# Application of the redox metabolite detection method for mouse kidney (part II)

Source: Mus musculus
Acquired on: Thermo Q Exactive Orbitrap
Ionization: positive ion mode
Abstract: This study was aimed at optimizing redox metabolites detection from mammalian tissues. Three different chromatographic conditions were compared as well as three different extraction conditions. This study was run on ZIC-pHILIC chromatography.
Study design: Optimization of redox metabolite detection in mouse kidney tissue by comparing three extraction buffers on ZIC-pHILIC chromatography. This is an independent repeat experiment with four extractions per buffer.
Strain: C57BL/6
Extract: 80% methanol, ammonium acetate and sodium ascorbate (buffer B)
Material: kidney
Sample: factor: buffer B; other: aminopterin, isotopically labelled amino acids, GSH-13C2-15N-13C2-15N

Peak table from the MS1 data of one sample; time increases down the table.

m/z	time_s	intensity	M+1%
239.149	619	1.6e5	-
295.150	619	1.5e5	-
332.193	619	1.5e5	-
89.107	619	1.4e5	-
330.073	619	1.3e5	-
263.160	619	1.3e5	-
170.012	619	1.3e5	-
301.150	619	1.2e5	-
128.953	619	1.1e5	-
376.172	619	1.1e5	-
245.074	619	8.9e4	-
248.160	619	8.9e4	-
326.171	619	8.1e4	-
253.118	619	8.0e4	-
381.079	619	7.7e4	-
776.084	619	7.3e4	-
139.050	619	7.2e4	-
302.098	619	7.2e4	-
205.118	619	7.2e4	-
393.018	622	2.9e5	-
241.118	622	2.7e5	-
290.084	622	2.5e5	-
289.175	622	1.3e5	-
139.018	622	1.1e5	-
288.191	622	1.0e5	-
568.185	622	1.0e5	-
157.080	622	9.9e4	-
143.107	622	9.3e4	-
126.103	624	1.1e6	8
697.102	624	6.6e5	-
263.013	624	5.1e5	-
561.198	624	3.8e5	23
206.113	624	3.6e5	-
719.084	624	3.2e5	-
287.135	624	3.1e5	-
275.171	624	2.5e5	-
324.192	624	2.4e5	-
231.026	624	2.1e5	-
241.048	624	1.9e5	-
387.010	624	1.9e5	-
